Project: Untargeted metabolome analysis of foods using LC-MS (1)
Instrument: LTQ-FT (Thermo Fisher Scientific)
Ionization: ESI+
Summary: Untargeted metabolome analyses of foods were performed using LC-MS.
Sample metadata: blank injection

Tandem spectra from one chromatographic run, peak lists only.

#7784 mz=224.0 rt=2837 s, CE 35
111.0 <3>;
136.1 <4>;
153.1 <3>;
161.0 <5>;
178.0 <2>;
182.4 <9>;
183.0 <100>;
193.3 <3>;
200.9 <11>;
207.2 <33>

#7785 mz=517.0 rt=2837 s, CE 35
481.0 <32>;
497.6 <100>;
512.2 <81>

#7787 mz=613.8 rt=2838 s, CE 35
457.1 <100>;
497.3 <90>;
567.9 <49>;
578.5 <44>

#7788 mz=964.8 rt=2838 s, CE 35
920.1 <71>;
932.0 <100>

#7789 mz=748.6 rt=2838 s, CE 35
410.5 <35>;
570.9 <20>;
710.6 <100>;
740.5 <27>

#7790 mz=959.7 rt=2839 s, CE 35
393.0 <58>;
692.9 <52>;
813.5 <100>;
823.5 <30>;
936.6 <42>;
953.2 <40>

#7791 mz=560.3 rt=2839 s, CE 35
219.2 <100>;
542.9 <69>

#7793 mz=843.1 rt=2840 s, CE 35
417.3 <100>;
825.2 <44>

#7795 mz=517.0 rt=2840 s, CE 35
224.4 <100>;
352.3 <15>;
389.5 <51>;
471.2 <17>;
498.8 <62>;
499.8 <64>

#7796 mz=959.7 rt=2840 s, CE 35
284.9 <51>;
616.9 <40>;
619.0 <100>;
653.8 <52>

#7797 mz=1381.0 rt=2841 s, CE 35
655.3 <100>

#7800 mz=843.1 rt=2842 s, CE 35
485.5 <24>;
490.1 <19>;
536.1 <22>;
743.4 <66>;
766.2 <100>

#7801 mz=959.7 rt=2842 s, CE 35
637.2 <18>;
916.4 <21>;
941.6 <100>

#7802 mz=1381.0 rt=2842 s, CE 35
522.3 <24>;
1050.1 <24>;
1083.9 <20>;
1207.7 <75>;
1257.1 <100>

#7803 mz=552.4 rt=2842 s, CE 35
199.0 <100>;
237.7 <38>

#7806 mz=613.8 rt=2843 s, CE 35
430.3 <60>;
559.9 <98>;
577.2 <66>;
595.0 <100>

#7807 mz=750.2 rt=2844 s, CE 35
637.6 <22>;
746.6 <100>

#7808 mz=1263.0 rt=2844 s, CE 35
678.6 <56>;
889.1 <100>;
896.5 <24>;
920.4 <14>;
1040.8 <12>

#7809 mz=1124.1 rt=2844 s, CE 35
444.7 <50>;
448.9 <20>;
626.7 <37>;
883.8 <44>;
1075.7 <100>;
1104.1 <98>

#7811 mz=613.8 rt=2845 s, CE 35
180.8 <49>;
537.9 <100>

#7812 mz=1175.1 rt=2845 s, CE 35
344.3 <66>;
634.3 <100>;
897.8 <78>

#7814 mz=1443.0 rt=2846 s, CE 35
616.0 <88>;
1156.7 <100>

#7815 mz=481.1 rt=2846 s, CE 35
176.7 <15>;
221.6 <100>;
307.0 <44>;
421.4 <11>;
434.2 <16>;
462.3 <12>

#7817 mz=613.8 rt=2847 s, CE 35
417.7 <36>;
596.8 <100>

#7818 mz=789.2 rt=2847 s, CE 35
237.8 <100>;
417.2 <68>;
418.4 <39>;
639.9 <89>;
647.5 <69>

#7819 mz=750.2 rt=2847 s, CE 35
279.8 <14>;
537.8 <12>;
666.3 <10>;
732.1 <100>

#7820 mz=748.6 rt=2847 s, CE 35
631.3 <100>;
643.3 <14>;
735.6 <21>

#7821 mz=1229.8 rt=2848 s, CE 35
820.4 <52>;
1018.7 <22>;
1060.9 <100>

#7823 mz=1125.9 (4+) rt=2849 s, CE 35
1914.6 <19>;
1939.2 <21>;
1950.4 <16>;
1961.2 <14>;
1964.9 <15>;
1978.1 <14>;
1982.4 <27>;
1986.2 <16>;
1989.9 <14>;
1991.2 <31>;
1994.1 <22>;
1997.3 <15>;
1998.6 <100>;
1999.3 <17>

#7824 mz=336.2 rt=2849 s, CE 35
171.3 <22>;
172.8 <40>;
266.0 <67>;
277.2 <30>;
294.5 <29>;
295.3 <14>;
301.1 <100>;
305.5 <47>;
319.3 <15>

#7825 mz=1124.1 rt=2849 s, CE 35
408.0 <31>;
640.4 <29>;
650.9 <100>;
707.4 <26>;
712.5 <21>;
991.3 <33>

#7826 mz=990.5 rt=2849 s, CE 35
431.7 <41>;
505.2 <38>;
760.0 <100>;
948.0 <15>;
978.6 <14>

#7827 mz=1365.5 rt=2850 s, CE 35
399.9 <55>;
1059.2 <65>;
1327.6 <100>

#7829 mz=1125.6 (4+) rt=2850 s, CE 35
1951.2 <34>;
1961.5 <92>;
1962.5 <31>;
1963.6 <35>;
1968.5 <100>;
1972.5 <37>;
1978.7 <47>;
1983.4 <30>;
1985.9 <83>;
1988.9 <80>;
1992.6 <36>;
1995.6 <74>;
1997.0 <89>;
1998.9 <55>

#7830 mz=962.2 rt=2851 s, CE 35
499.1 <21>;
559.6 <37>;
841.2 <98>;
909.0 <71>;
910.7 <100>

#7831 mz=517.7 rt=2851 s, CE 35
182.4 <19>;
212.8 <36>;
290.6 <100>;
345.1 <24>;
423.0 <26>;
459.0 <73>;
459.9 <14>

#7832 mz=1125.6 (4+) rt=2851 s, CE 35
1945.2 <48>;
1949.9 <25>;
1963.5 <27>;
1972.9 <21>;
1976.6 <63>;
1982.6 <58>;
1986.5 <54>;
1988.4 <64>;
1989.7 <33>;
1991.1 <100>;
1992.3 <41>;
1993.7 <25>;
1997.8 <30>;
1999.9 <31>

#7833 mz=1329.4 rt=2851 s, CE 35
380.7 <100>;
660.0 <40>;
995.9 <62>

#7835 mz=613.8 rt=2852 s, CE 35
484.4 <9>;
485.3 <15>;
542.7 <9>;
550.5 <100>;
551.6 <40>;
596.0 <21>

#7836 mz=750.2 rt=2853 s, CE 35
526.3 <100>

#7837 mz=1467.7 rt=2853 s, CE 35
549.4 <53>;
738.7 <58>;
1362.7 <100>;
1452.1 <83>

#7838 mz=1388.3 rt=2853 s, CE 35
740.8 <60>;
1313.5 <30>;
1338.1 <100>

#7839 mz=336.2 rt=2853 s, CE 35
97.0 <14>;
156.4 <38>;
157.2 <8>;
165.0 <9>;
169.0 <10>;
262.4 <9>;
265.4 <8>;
278.9 <17>;
285.1 <39>;
288.3 <12>;
301.2 <34>;
318.1 <71>;
318.9 <100>;
332.5 <13>

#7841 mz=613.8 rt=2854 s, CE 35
419.7 <20>;
507.8 <40>;
536.1 <100>;
608.7 <64>

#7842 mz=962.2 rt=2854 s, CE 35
378.7 <53>;
490.4 <18>;
869.8 <39>;
931.0 <83>;
943.8 <35>;
944.5 <100>

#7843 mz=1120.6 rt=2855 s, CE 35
801.1 <100>;
878.3 <84>;
1092.6 <45>

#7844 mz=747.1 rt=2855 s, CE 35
550.6 <100>;
577.0 <28>;
673.8 <62>;
700.0 <44>

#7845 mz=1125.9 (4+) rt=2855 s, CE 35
1936.1 <16>;
1944.5 <20>;
1959.9 <30>;
1967.1 <58>;
1969.3 <100>;
1971.0 <15>;
1974.5 <42>;
1976.3 <15>;
1982.1 <15>;
1990.6 <16>;
1991.8 <29>;
1995.9 <45>;
1997.2 <17>;
1999.4 <19>

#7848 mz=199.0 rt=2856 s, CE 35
70.9 <15>;
79.1 <23>;
93.1 <13>;
94.1 <24>;
95.0 <9>;
97.0 <10>;
98.2 <28>;
100.0 <16>;
110.1 <43>;
115.1 <25>;
138.8 <21>;
157.7 <100>;
163.1 <35>;
181.1 <37>

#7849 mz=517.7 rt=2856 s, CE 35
160.6 <72>;
252.0 <23>;
414.4 <15>;
455.1 <18>;
473.4 <42>;
494.2 <17>;
496.1 <45>;
498.2 <100>;
499.3 <9>

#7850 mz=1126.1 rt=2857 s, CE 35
324.1 <59>;
653.4 <39>;
770.4 <57>;
867.4 <100>

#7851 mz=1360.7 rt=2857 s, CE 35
519.6 <8>;
784.9 <36>;
1033.0 <21>;
1335.0 <100>

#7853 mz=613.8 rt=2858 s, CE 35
298.2 <47>;
364.6 <100>

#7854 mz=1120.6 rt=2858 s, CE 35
801.0 <13>;
959.2 <100>;
966.7 <37>;
1102.8 <91>

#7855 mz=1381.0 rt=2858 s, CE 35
570.8 <43>;
649.1 <13>;
884.8 <49>;
940.0 <48>;
1376.1 <100>

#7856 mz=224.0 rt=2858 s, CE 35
165.8 <5>;
168.0 <8>;
177.1 <5>;
178.0 <10>;
182.9 <100>;
193.0 <6>;
195.9 <4>;
200.6 <6>;
206.2 <4>;
207.1 <41>;
208.1 <9>;
223.9 <3>

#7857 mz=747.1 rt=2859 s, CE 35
436.5 <12>;
609.6 <100>;
637.5 <85>

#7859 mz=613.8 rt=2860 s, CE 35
334.0 <24>;
525.6 <18>;
596.0 <100>

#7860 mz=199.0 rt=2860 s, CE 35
80.8 <30>;
82.0 <32>;
88.5 <65>;
113.8 <31>;
123.1 <20>;
125.1 <11>;
128.0 <24>;
157.9 <100>;
181.2 <43>

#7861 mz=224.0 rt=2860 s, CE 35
165.0 <10>;
183.0 <100>;
193.1 <4>;
200.6 <3>;
205.9 <3>;
207.1 <18>;
224.2 <5>

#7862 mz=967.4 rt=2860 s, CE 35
375.4 <100>

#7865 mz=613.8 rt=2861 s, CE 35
198.2 <56>;
419.0 <100>

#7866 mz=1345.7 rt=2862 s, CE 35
503.5 <100>;
1296.5 <92>

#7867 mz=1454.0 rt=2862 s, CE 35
1153.3 <100>

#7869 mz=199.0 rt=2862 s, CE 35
82.9 <18>;
85.8 <20>;
90.8 <9>;
96.9 <29>;
102.2 <11>;
107.1 <16>;
110.9 <10>;
112.1 <29>;
125.0 <20>;
128.8 <14>;
157.2 <32>;
157.9 <100>;
181.2 <24>;
182.3 <14>

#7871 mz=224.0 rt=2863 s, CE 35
183.1 <100>;
193.1 <29>;
203.5 <23>;
207.2 <44>

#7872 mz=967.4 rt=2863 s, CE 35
966.9 <100>

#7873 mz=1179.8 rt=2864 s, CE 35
709.4 <100>;
1033.8 <57>

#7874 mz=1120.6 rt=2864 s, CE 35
897.1 <14>;
990.1 <100>;
1033.8 <25>;
1087.7 <30>

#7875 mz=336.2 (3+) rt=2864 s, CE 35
123.1 <33>;
150.9 <13>;
156.7 <22>;
198.9 <17>;
219.1 <13>;
219.7 <12>;
243.2 <56>;
251.3 <50>;
287.0 <28>;
301.1 <19>;
316.1 <69>;
318.2 <27>;
319.0 <100>;
859.7 <24>

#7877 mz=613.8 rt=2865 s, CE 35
292.8 <18>;
429.6 <39>;
451.5 <27>;
584.8 <29>;
604.5 <100>

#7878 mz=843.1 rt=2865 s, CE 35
578.2 <70>;
820.2 <100>

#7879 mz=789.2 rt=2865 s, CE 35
695.3 <100>;
734.9 <69>

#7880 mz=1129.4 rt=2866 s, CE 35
537.6 <31>;
557.2 <45>;
686.6 <31>;
823.6 <100>

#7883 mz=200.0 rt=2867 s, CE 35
96.7 <6>;
100.0 <2>;
108.1 <5>;
120.9 <13>;
156.9 <3>;
158.9 <100>;
182.0 <8>

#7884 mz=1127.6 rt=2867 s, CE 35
657.0 <100>;
721.3 <72>;
851.9 <33>;
1088.6 <73>

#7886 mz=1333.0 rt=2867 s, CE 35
746.5 <62>;
967.7 <100>;
1084.2 <86>

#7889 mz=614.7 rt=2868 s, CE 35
507.0 <33>;
578.3 <100>

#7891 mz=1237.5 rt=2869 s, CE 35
331.6 <100>

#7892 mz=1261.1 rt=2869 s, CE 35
798.6 <100>;
816.8 <82>;
940.3 <82>

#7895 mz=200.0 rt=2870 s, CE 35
101.9 <5>;
158.9 <100>;
181.0 <3>;
182.3 <2>

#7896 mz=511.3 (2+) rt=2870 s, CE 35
163.6 <56>;
177.1 <17>;
223.3 <19>;
295.8 <35>;
308.9 <23>;
317.6 <25>;
370.1 <17>;
470.1 <69>;
480.7 <65>;
494.4 <100>;
511.7 <22>;
635.3 <26>;
784.5 <33>;
785.5 <11>

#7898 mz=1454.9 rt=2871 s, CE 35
397.7 <26>;
756.0 <100>;
1450.3 <18>

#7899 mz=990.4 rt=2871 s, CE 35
386.7 <20>;
408.4 <80>;
972.1 <100>;
990.7 <84>

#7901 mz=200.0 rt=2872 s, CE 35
101.1 <4>;
106.9 <7>;
121.1 <7>;
156.1 <7>;
158.8 <100>;
181.1 <20>

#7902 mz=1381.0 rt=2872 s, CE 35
1336.3 <100>

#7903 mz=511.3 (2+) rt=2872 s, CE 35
273.3 <31>;
337.9 <14>;
340.6 <10>;
470.0 <32>;
492.1 <25>;
494.0 <100>;
696.7 <10>;
764.3 <12>

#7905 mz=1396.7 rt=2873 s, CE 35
1208.1 <97>;
1293.1 <100>

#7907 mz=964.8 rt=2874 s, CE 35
596.3 <50>;
811.0 <100>

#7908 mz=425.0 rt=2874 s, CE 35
239.1 <12>;
321.0 <30>;
350.1 <28>;
365.3 <10>;
385.0 <100>;
405.9 <16>;
407.3 <11>

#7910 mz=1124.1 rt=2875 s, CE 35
641.2 <100>;
1107.0 <47>
